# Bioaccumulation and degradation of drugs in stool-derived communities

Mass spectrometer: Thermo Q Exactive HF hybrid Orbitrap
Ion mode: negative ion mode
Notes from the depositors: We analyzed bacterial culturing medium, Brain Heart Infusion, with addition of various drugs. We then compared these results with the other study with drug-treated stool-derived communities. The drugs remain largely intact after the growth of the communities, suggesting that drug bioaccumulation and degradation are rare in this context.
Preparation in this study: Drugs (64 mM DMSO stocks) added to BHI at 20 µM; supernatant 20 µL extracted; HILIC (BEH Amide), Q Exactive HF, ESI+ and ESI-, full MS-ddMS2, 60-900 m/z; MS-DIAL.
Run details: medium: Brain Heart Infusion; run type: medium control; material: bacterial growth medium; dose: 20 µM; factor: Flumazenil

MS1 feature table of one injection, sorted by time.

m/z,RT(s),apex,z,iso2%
127.628,155,1.8e5,-,-
278.115,155,1.8e5,-,-
77.275,155,1.6e5,-,-
184.072,155,1.5e5,-,-
102.027,155,1.3e5,-,-
217.030,156,1.5e6,-,-
682.379,156,1.4e6,1,-
279.099,156,1.3e6,-,-
332.183,156,1.1e6,-,-
144.029,156,9.6e5,-,-
583.310,156,9.0e5,1,-
188.056,156,8.4e5,-,-
193.071,156,8.4e5,-,-
278.981,156,6.5e5,-,-
431.167,156,6.4e5,-,-
216.051,156,6.4e5,-,-
250.095,156,6.3e5,-,-
61.987,156,5.6e5,-,-
202.108,156,5.2e5,-,-
117.928,156,5.0e5,-,-
352.151,156,5.0e5,-,-
247.093,156,5.0e5,-,-
176.056,156,4.6e5,-,-
326.125,156,4.5e5,-,-
242.052,156,4.5e5,-,-
324.094,156,4.1e5,-,-
202.035,156,3.8e5,-,-
126.019,156,3.5e5,-,-
129.019,156,3.5e5,-,-
327.131,156,3.4e5,-,-
187.072,156,3.2e5,-,-
284.045,156,3.1e5,-,-
322.141,156,3.0e5,-,-
416.131,156,3.0e5,-,-
421.184,156,2.6e5,-,-
130.050,156,2.5e5,-,-
191.056,156,2.2e5,-,-
146.081,156,2.2e5,-,-
103.039,156,2.0e5,-,-
327.168,156,2.0e5,-,-
158.045,156,1.7e5,-,-
275.089,156,1.5e6,-,-
205.065,156,1.4e6,-,-
354.131,156,1.2e6,1,-
666.348,156,1.1e6,1,-
87.008,156,1.0e6,-,-
115.003,156,1.0e6,-,-
232.931,156,9.0e5,-,-
319.171,156,6.2e5,-,-
470.190,156,4.8e5,-,-
317.099,156,4.6e5,-,-
393.188,156,4.5e5,-,-
246.062,156,4.4e5,-,-
204.051,156,4.3e5,-,-
343.199,156,4.3e5,-,-
152.986,156,4.2e5,-,-
439.220,156,4.1e5,-,-
239.067,156,4.0e5,-,-
445.231,156,3.1e5,-,-
415.220,156,2.6e5,-,-
472.242,156,2.4e5,-,-
213.088,156,2.4e5,-,-
144.991,156,1.4e5,-,-
99.008,156,1.4e5,-,-
292.131,156,7.6e5,-,-
704.310,156,7.2e5,1,-
228.062,156,6.7e5,-,-
774.333,156,6.6e5,1,-
435.200,156,6.2e5,-,-
335.146,156,4.2e5,-,-
241.081,156,4.0e5,-,-
132.066,156,3.8e5,-,-
363.178,156,2.3e5,-,-
364.151,156,2.0e5,-,-
72.992,156,1.4e5,-,-
447.192,157,1.5e6,1,-
302.172,157,1.1e6,1,-
640.332,157,8.9e5,1,-
159.040,157,6.4e5,-,-
75.008,157,4.4e5,-,-
473.153,157,3.9e5,-,-
333.973,157,3.4e5,-,-
129.102,157,3.3e5,-,-
452.252,157,1.9e5,-,-
273.018,157,1.9e5,-,-
389.184,157,1.3e5,-,-
261.073,157,1.1e6,-,-
185.056,157,1.1e6,-,-
459.137,157,9.6e5,-,-
576.235,157,7.8e5,1,-
286.105,157,6.5e5,-,-
153.066,157,4.7e5,-,-
60.766,157,3.9e5,-,-
104.034,157,3.3e5,-,-
60.765,157,3.2e5,-,-
407.167,157,3.2e5,-,-
233.078,157,3.1e5,-,-
399.273,157,2.4e5,-,-
503.200,157,2.3e5,-,-
406.184,157,2.3e5,-,-
385.257,157,2.2e5,-,-
311.050,157,2.0e5,-,-
469.206,157,1.9e5,-,-
287.087,157,1.9e5,-,-
127.051,157,1.7e5,-,-
216.064,157,1.5e5,-,-
460.158,157,1.4e5,-,-
351.105,158,8.5e5,-,-
329.060,158,5.4e5,-,-
314.993,158,4.9e5,-,-
359.056,158,3.8e5,-,-
64.783,158,3.4e5,-,-
373.123,158,3.4e5,-,-
461.190,158,3.3e5,-,-
327.118,158,3.2e5,-,-
64.782,158,3.2e5,-,-
376.136,158,3.2e5,-,-
244.059,158,2.9e5,-,-
141.066,158,2.5e5,-,-
260.127,158,2.4e5,-,-
519.268,158,2.3e5,-,-
171.077,158,2.3e5,-,-
289.104,158,1.4e5,-,-
534.242,158,1.4e5,-,-
433.194,158,8.5e5,-,-
358.125,158,6.2e5,-,-
472.169,158,5.9e5,-,-
854.429,158,4.4e5,-,-
576.271,158,3.8e5,-,-
245.188,158,2.4e5,-,-
546.242,158,2.1e5,-,-
574.256,158,2.0e5,-,-
312.119,158,1.8e5,-,-
155.118,158,1.4e5,-,-
435.246,159,9.2e5,-,-
275.071,159,7.7e5,-,-
331.113,159,7.6e5,-,-
277.123,159,2.5e5,-,-
146.938,159,2.0e5,-,-
301.131,159,1.9e5,-,-
353.049,159,6.5e5,1,-
474.221,159,3.8e5,-,-
242.126,159,3.7e5,-,-
372.140,159,2.2e5,-,-
112.964,159,1.5e5,-,-
473.226,159,1.4e5,-,-
436.157,159,1.2e6,-,-
395.131,159,9.3e5,-,-
355.199,159,6.6e5,-,-
136.033,159,6.5e5,-,-
215.115,159,4.7e5,-,-
171.040,159,4.4e5,-,-
439.194,159,4.2e5,-,-
245.078,159,4.1e5,-,-
463.242,159,4.0e5,-,-
276.073,159,3.4e5,-,-
135.057,159,3.3e5,-,-
462.257,159,3.2e5,-,-
510.231,159,3.1e5,-,-
476.273,159,3.0e5,-,-
135.000,159,2.6e5,-,-
251.077,159,2.5e5,-,-
312.022,159,2.0e5,-,-
316.115,160,1.5e6,-,-
156.066,160,1.5e6,-,-
387.061,160,1.4e6,-,-
348.124,160,1.4e6,1,-
281.114,160,1.3e6,1,-
229.046,160,1.2e6,1,-
383.167,160,1.1e6,-,-
354.141,160,9.9e5,-,-
332.183,160,8.1e5,-,-
329.183,160,7.9e5,-,-
130.061,160,7.2e5,-,-
202.072,160,6.2e5,-,-
310.097,160,5.7e5,-,-
219.051,160,4.8e5,-,-
314.100,160,4.5e5,-,-
163.024,160,4.4e5,-,-
243.018,160,4.0e5,-,-
202.035,160,3.9e5,-,-
218.067,160,3.8e5,-,-
415.139,160,3.5e5,-,-
245.183,160,3.2e5,-,-
429.163,160,2.8e5,-,-
389.131,160,2.6e5,-,-
306.113,160,2.5e5,-,-
420.199,160,2.2e5,-,-
324.093,160,2.1e5,-,-
233.930,160,2.0e5,-,-
354.105,160,1.7e5,-,-
159.029,160,1.7e5,-,-
433.158,160,1.6e5,-,-
502.253,160,1.6e5,-,-
227.104,160,1.4e6,-,-
330.077,160,1.3e6,-,-
410.131,160,1.2e6,-,-
278.981,160,1.1e6,-,-
196.072,160,1.0e6,-,-
626.298,160,9.6e5,1,-
262.087,160,8.7e5,-,-
458.188,160,7.4e5,-,-
265.094,160,7.2e5,-,-
131.034,160,7.1e5,-,-
454.205,160,6.9e5,-,-
284.045,160,6.3e5,-,-
275.089,160,4.9e5,-,-
188.092,160,4.8e5,-,-
431.215,160,4.6e5,-,-
333.016,160,4.6e5,-,-
401.204,160,4.6e5,-,-
375.189,160,4.5e5,-,-
261.979,160,4.5e5,-,-
443.215,160,4.5e5,-,-
410.178,160,4.3e5,-,-
529.263,160,4.2e5,-,-
89.779,160,4.0e5,-,-
272.089,160,3.1e5,-,-
321.131,160,2.6e5,-,-
456.247,160,2.5e5,-,-
416.216,160,2.5e5,-,-
472.204,160,2.4e5,-,-
85.028,160,2.4e5,-,-
221.066,160,2.3e5,-,-
309.065,160,2.2e5,-,-
233.936,160,2.2e5,-,-
393.152,160,2.1e5,-,-
419.215,160,2.0e5,-,-
233.971,160,1.9e5,-,-
343.126,160,1.7e5,-,-
617.314,160,1.6e5,-,-
279.099,161,1.5e6,-,-
470.152,161,1.4e6,1,-
525.232,161,1.2e6,-,-
522.231,161,1.1e6,-,-
424.032,161,1.1e6,1,-
560.240,161,1.1e6,1,-
484.215,161,8.7e5,-,-
498.231,161,8.5e5,-,-
399.189,161,8.4e5,-,-
284.137,161,7.4e5,-,-
446.142,161,6.5e5,-,-
130.050,161,6.1e5,-,-
283.153,161,5.8e5,-,-
338.136,161,5.7e5,-,-
371.267,161,5.1e5,-,-
440.081,161,4.9e5,-,-
486.257,161,4.4e5,-,-
367.105,161,4.4e5,-,-
481.216,161,3.8e5,-,-
317.098,161,3.8e5,-,-
357.251,161,3.8e5,-,-
89.781,161,3.8e5,-,-
313.116,161,3.7e5,-,-
273.979,161,3.4e5,-,-
179.731,161,3.3e5,-,-
166.017,161,3.2e5,-,-
261.088,161,3.1e5,-,-
385.173,161,3.1e5,-,-
573.269,161,2.7e5,-,-
490.165,161,2.5e5,-,-
476.237,161,2.4e5,-,-
507.231,161,2.2e5,-,-
313.078,161,2.1e5,-,-
188.941,161,2.0e5,-,-
61.033,161,1.9e5,-,-
331.152,161,1.8e5,-,-
422.142,161,1.3e6,-,-
544.263,161,8.8e5,-,-
234.062,161,4.2e5,-,-
71.013,161,3.6e5,-,-
272.078,161,3.1e5,-,-
496.216,161,3.1e5,-,-
357.142,161,2.7e5,-,-
260.089,161,2.6e5,-,-
351.087,161,2.4e5,-,-
490.252,161,2.4e5,-,-
319.984,161,1.8e5,-,-
117.055,161,1.5e5,-,-
468.220,162,4.9e5,-,-
202.997,162,3.1e5,-,-
489.268,162,2.8e5,-,-
457.231,162,2.6e5,-,-
344.055,162,2.5e5,-,-
146.045,162,2.0e5,-,-
137.024,162,1.6e5,-,-
435.189,162,1.1e6,1,-
526.216,162,1.0e6,1,-
378.134,162,2.7e5,-,-
574.273,162,2.5e5,-,-
191.066,162,2.0e5,-,-
180.066,162,1.5e5,-,-
473.226,162,1.3e5,-,-
226.039,162,1.3e6,-,-
315.168,162,1.1e6,1,-
278.125,162,1.1e6,1,-
267.099,162,1.0e6,-,-
191.056,162,8.6e5,-,-
753.380,162,7.3e5,1,-
186.038,162,5.2e5,-,-
210.991,162,4.5e5,-,-
349.162,162,4.3e5,-,-
396.054,162,4.1e5,-,-
155.046,162,4.1e5,-,-
206.067,162,3.9e5,-,-
345.040,162,3.7e5,-,-
216.051,162,3.6e5,-,-
262.057,162,3.1e5,-,-
223.028,162,3.1e5,-,-
389.205,162,2.6e5,-,-
201.099,162,2.2e5,-,-
359.108,162,2.1e5,-,-
488.201,162,2.0e5,-,-
302.001,162,1.8e5,-,-
335.110,162,1.5e5,-,-
170.990,163,1.4e6,-,-
256.130,163,1.2e6,-,-
628.311,163,9.7e5,1,-
171.077,163,9.4e5,-,-
298.114,163,9.0e5,-,-
72.008,163,8.3e5,-,-
379.173,163,7.9e5,1,-
476.152,163,7.6e5,1,-
331.162,163,7.0e5,-,-
259.091,163,6.6e5,-,-
344.110,163,6.5e5,-,-
258.979,163,5.3e5,-,-
119.047,163,4.2e5,-,-
61.279,163,4.2e5,-,-
61.278,163,3.5e5,-,-
663.301,163,3.4e5,-,-
200.056,163,3.3e5,-,-
458.226,163,3.3e5,-,-
276.102,163,3.0e5,-,-
411.162,163,2.9e5,-,-
238.003,163,2.9e5,-,-
313.152,163,2.9e5,-,-
536.210,163,2.6e5,-,-
246.111,163,2.6e5,-,-
513.268,163,1.9e5,-,-
258.062,163,1.7e5,-,-
117.074,163,1.6e5,-,-
144.066,163,1.4e5,-,-
504.220,163,1.3e5,-,-
182.057,163,9.9e5,-,-
266.078,163,5.4e5,-,-
115.087,163,4.3e5,-,-
289.141,163,4.2e5,-,-
459.210,163,3.5e5,-,-
372.105,163,3.3e5,-,-
380.146,163,2.9e5,-,-
335.146,163,2.9e5,-,-
385.257,163,2.9e5,-,-
185.006,163,2.8e5,-,-
260.023,163,2.2e5,-,-
216.028,163,2.0e5,-,-
271.057,163,1.9e5,-,-
260.114,163,1.9e5,-,-
613.267,164,1.4e6,1,-
288.120,164,9.8e5,-,-
385.137,164,9.1e5,-,-
366.131,164,5.1e5,-,-
383.167,164,4.3e5,-,-
294.110,164,2.7e5,-,-
273.073,164,2.4e5,-,-
357.178,164,2.3e5,-,-
408.141,164,2.3e5,-,-
415.147,164,2.1e5,-,-
334.108,164,2.0e5,-,-
460.169,164,1.5e5,-,-
96.969,164,1.1e6,-,-
489.203,164,1.1e6,-,-
811.423,164,8.7e5,1,-
569.295,164,5.0e5,-,-
317.136,164,4.7e5,-,-
607.214,164,4.1e5,-,-
263.107,164,3.8e5,-,-
866.392,164,3.8e5,1,-
660.312,164,3.2e5,-,-
470.190,164,2.7e5,-,-
426.065,164,2.5e5,-,-
448.241,164,2.3e5,-,-
557.222,164,1.8e5,-,-
173.056,164,1.8e5,-,-
321.049,164,1.8e5,-,-
391.136,164,1.7e5,-,-
217.083,164,1.7e5,-,-
494.200,164,1.6e5,-,-
422.178,164,5.6e5,-,-
336.121,164,3.8e5,-,-
456.210,164,3.8e5,-,-
330.094,164,3.6e5,-,-
514.252,164,2.8e5,-,-
295.006,164,2.3e5,-,-
261.073,164,2.2e5,-,-
165.080,164,2.0e5,-,-
280.104,164,1.8e5,-,-
383.059,164,1.8e5,-,-
530.247,164,1.5e5,-,-
91.049,164,1.4e5,-,-
